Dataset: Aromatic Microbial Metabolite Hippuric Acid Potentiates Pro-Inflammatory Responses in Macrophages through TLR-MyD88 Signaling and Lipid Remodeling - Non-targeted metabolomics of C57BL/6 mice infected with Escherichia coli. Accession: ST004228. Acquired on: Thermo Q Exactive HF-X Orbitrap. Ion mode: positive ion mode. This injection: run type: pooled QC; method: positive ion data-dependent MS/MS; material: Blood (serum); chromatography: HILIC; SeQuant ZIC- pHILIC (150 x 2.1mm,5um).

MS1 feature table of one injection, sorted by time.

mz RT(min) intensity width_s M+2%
526.277 1.28 4.5e5 6 -
343.200 1.28 4.2e5 6 -
462.359 1.28 3.7e5 6 -
508.401 1.28 3.2e5 6 -
390.301 1.29 6.4e6 7 -
585.272 1.29 3.4e6 7 -
223.170 1.29 1.1e6 10 -
346.275 1.29 1.1e6 4 -
346.169 1.29 9.9e5 6 -
331.264 1.29 8.5e5 6 -
554.308 1.29 7.9e5 6 -
161.133 1.29 7.7e5 7 -
163.149 1.29 6.0e5 8 -
438.359 1.29 5.2e5 7 -
352.298 1.29 4.8e5 8 -
393.191 1.29 4.5e5 6 -
447.348 1.29 4.1e5 7 -
351.290 1.29 4.1e5 5 -
374.306 1.29 3.9e5 5 -
449.364 1.29 3.7e5 7 -
191.107 1.29 3.6e5 7 -
510.417 1.29 3.3e5 7 -
279.123 1.29 3.3e5 5 -
293.192 1.31 3.8e6 7 -
364.285 1.31 3.6e6 5 -
285.222 1.31 3.1e6 5 -
305.248 1.31 2.6e6 5 -
416.229 1.31 2.3e6 8 -
329.248 1.31 2.2e6 6 -
320.259 1.31 1.7e6 5 -
299.259 1.31 1.4e6 7 -
362.270 1.31 1.4e6 5 -
338.270 1.31 1.3e6 5 -
105.070 1.31 1.3e6 7 -
344.317 1.31 1.3e6 7 -
229.012 1.31 1.2e6 7 -
119.086 1.31 1.1e6 9 -
221.154 1.31 1.1e6 14 -
272.223 1.31 1.0e6 6 -
131.086 1.31 9.6e5 6 -
133.102 1.31 8.8e5 27 -
281.248 1.31 8.5e5 7 -
118.065 1.31 8.2e5 25 -
179.107 1.31 8.1e5 7 -
342.301 1.31 8.1e5 6 -
237.186 1.31 7.6e5 7 -
309.222 1.31 7.2e5 6 -
117.070 1.31 7.1e5 7 -
283.206 1.31 6.9e5 5 -
392.317 1.31 6.9e5 6 -
585.376 1.31 6.8e5 7 -
295.227 1.31 6.8e5 7 -
247.170 1.31 6.5e5 7 -
368.317 1.31 6.4e5 5 -
93.070 1.31 6.4e5 14 -
267.211 1.31 6.2e5 5 -
81.070 1.31 6.1e5 9 -
205.123 1.31 6.1e5 20 -
161.097 1.31 6.0e5 9 -
219.139 1.31 6.0e5 7 -
251.201 1.31 5.7e5 18 -
261.186 1.31 5.6e5 9 -
336.254 1.31 5.6e5 5 -
348.290 1.31 5.5e5 6 -
145.102 1.31 5.4e5 7 -
135.117 1.31 5.2e5 31 -
75.807 1.31 5.2e5 5 -
175.149 1.31 5.1e5 6 -
354.265 1.31 5.1e5 13 -
344.259 1.31 5.0e5 6 -
235.170 1.31 4.9e5 28 -
147.081 1.31 4.9e5 19 -
207.139 1.31 4.9e5 7 -
159.117 1.31 4.8e5 6 -
147.117 1.31 4.8e5 28 -
149.097 1.31 4.5e5 29 -
137.133 1.31 4.4e5 23 -
321.243 1.31 4.3e5 6 -
173.133 1.31 4.2e5 6 -
129.070 1.31 4.2e5 7 -
201.128 1.31 4.2e5 4 -
410.327 1.31 4.0e5 6 -
75.808 1.31 4.0e5 5 -
367.225 1.31 3.7e5 5 -
480.369 1.31 3.6e5 5 -
189.164 1.31 3.4e5 6 -
325.217 1.31 3.3e5 3 -
201.164 1.31 3.3e5 5 -
179.144 1.31 3.2e5 6 -
233.154 1.31 3.2e5 6 -
279.233 1.32 4.2e6 8 -
239.165 1.32 1.8e6 6 -
316.285 1.32 1.6e6 5 -
277.217 1.32 1.2e6 8 -
271.227 1.32 1.1e6 6 -
275.169 1.32 1.0e6 7 -
343.225 1.32 1.0e6 6 -
382.296 1.32 1.0e6 7 -
297.243 1.32 7.9e5 9 -
193.123 1.32 7.8e5 7 -
288.254 1.32 6.5e5 7 -
263.201 1.32 6.4e5 7 -
408.312 1.32 5.6e5 10 -
395.060 1.32 5.1e5 6 -
253.217 1.32 4.6e5 15 -
149.133 1.32 4.3e5 28 -
340.285 1.32 4.2e5 6 -
379.212 1.32 4.1e5 9 -
380.280 1.32 3.8e5 5 -
358.296 1.32 3.8e5 18 -
143.086 1.32 3.3e5 4 -
406.296 1.32 3.3e5 5 -
379.176 1.32 3.2e5 4 -
345.243 1.32 3.0e5 4 -
265.180 1.33 8.6e5 11 -
319.227 1.33 7.4e5 9 -
360.311 1.33 4.8e5 19 -
330.264 1.33 4.6e5 19 -
317.212 1.33 4.4e5 9 -
269.212 1.33 3.4e5 13 -
312.254 1.33 3.0e5 3 -
253.144 1.35 1.7e6 8 -
267.196 1.35 4.1e5 18 -
315.196 1.35 3.5e5 5 -
391.285 1.36 1.2e6 10 -
682.365 1.36 1.1e6 8 -
249.186 1.36 7.8e5 20 -
483.648 1.36 7.6e5 4 -
422.340 1.36 6.7e5 7 -
362.988 1.36 6.2e5 7 -
640.394 1.36 6.0e5 4 -
719.426 1.36 5.7e5 3 -
445.637 1.36 5.5e5 5 -
281.175 1.36 5.4e5 29 -
332.280 1.36 5.3e5 21 -
391.496 1.36 4.8e5 4 -
242.176 1.36 4.6e5 7 -
647.460 1.36 3.4e5 3 -
380.184 1.36 3.2e5 5 -
391.746 1.36 3.1e5 3 -
294.862 1.38 5.3e6 8 -
554.177 1.38 5.1e6 7 23
79.384 1.38 4.9e6 6 -
529.256 1.38 4.7e6 5 -
628.196 1.38 4.5e6 6 29
498.805 1.38 4.4e6 5 -
79.385 1.38 3.5e6 5 -
585.318 1.38 3.0e6 6 -
389.255 1.38 3.0e6 5 -
702.215 1.38 2.6e6 5 35
730.465 1.38 2.3e6 6 -
79.496 1.38 2.2e6 5 -
332.872 1.38 2.1e6 6 -
363.192 1.38 1.9e6 6 -
663.455 1.38 1.7e6 5 -
582.209 1.38 1.7e6 5 -
178.615 1.38 1.6e6 5 -
82.499 1.38 1.5e6 5 -
427.265 1.38 1.5e6 5 -
79.496 1.38 1.5e6 5 -
178.618 1.38 1.4e6 5 -
708.513 1.38 1.3e6 5 -
654.333 1.38 1.2e6 6 -
637.307 1.38 1.2e6 5 -
82.499 1.38 1.0e6 6 -
680.481 1.38 9.0e5 5 -
268.155 1.38 8.8e5 19 -
141.066 1.38 8.6e5 5 -
362.298 1.38 8.3e5 6 -
263.685 1.38 7.4e5 9 -
178.866 1.38 7.1e5 5 -
272.186 1.38 7.1e5 22 -
656.227 1.38 6.9e5 6 -
463.802 1.38 6.5e5 4 -
52.576 1.38 6.3e5 5 -
455.182 1.38 6.2e5 5 -
712.455 1.38 6.2e5 5 -
292.444 1.38 6.1e5 8 -
178.869 1.38 6.1e5 5 -
82.610 1.38 5.7e5 5 -
429.237 1.38 5.7e5 5 -
376.314 1.38 5.7e5 3 -
309.537 1.38 5.2e5 3 -
379.228 1.38 5.2e5 5 -
185.623 1.38 5.1e5 5 -
713.424 1.38 4.8e5 4 -
52.576 1.38 4.7e5 3 -
82.611 1.38 4.2e5 3 -
339.290 1.38 4.1e5 12 -
185.626 1.38 4.1e5 4 -
732.445 1.38 3.6e5 3 -
521.658 1.38 3.4e5 5 -
342.876 1.38 3.4e5 3 -
357.215 1.39 5.0e6 7 -
480.158 1.39 3.6e6 6 16
445.121 1.39 2.8e6 7 24
463.131 1.39 2.7e6 6 25
530.349 1.39 2.3e6 5 -
425.776 1.39 2.3e6 7 -
508.190 1.39 2.1e6 7 23
